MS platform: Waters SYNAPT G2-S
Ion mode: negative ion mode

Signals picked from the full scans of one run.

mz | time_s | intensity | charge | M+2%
296.618 | 801 | 4.6e2 | - | -
171.958 | 801 | 2.9e2 | - | -
174.956 | 803 | 1.5e4 | - | -
304.914 | 803 | 9.3e3 | 1 | -
322.887 | 803 | 2.8e3 | - | -
276.882 | 803 | 1.4e3 | - | -
232.892 | 803 | 1.3e3 | - | -
288.937 | 803 | 7.9e2 | - | -
278.897 | 803 | 6.7e2 | - | -
102.971 | 803 | 4.1e2 | - | -
178.949 | 803 | 4.1e2 | - | -
130.966 | 804 | 5.5e3 | - | -
146.961 | 804 | 1.5e3 | - | -
200.881 | 807 | 4.0e2 | - | -
116.928 | 809 | 8.1e2 | - | -
212.983 | 809 | 6.7e2 | - | -
258.992 | 810 | 7.1e2 | - | -
166.925 | 810 | 4.4e2 | - | -
412.983 | 810 | 2.6e2 | - | -
120.937 | 810 | 2.4e2 | - | -
422.985 | 811 | 1.0e3 | - | -
164.927 | 811 | 1.0e3 | - | -
294.886 | 811 | 3.4e2 | - | -
199.007 | 811 | 2.6e2 | - | -
121.029 | 811 | 2.5e2 | - | -
213.977 | 811 | 2.4e2 | - | -
199.997 | 812 | 6.0e3 | 2 | -
321.044 | 812 | 1.9e3 | - | -
200.995 | 812 | 6.1e2 | - | -
401.001 | 812 | 5.2e2 | - | -
320.036 | 812 | 4.5e2 | - | -
218.998 | 812 | 4.3e2 | - | -
438.959 | 812 | 3.4e2 | - | -
160.017 | 812 | 3.1e2 | - | -
337.039 | 813 | 2.9e2 | - | -
160.842 | 814 | 5.8e2 | - | -
296.617 | 814 | 4.8e2 | - | -
173.998 | 814 | 2.5e2 | - | -
411.979 | 815 | 1.3e3 | - | -
180.923 | 815 | 7.4e2 | - | -
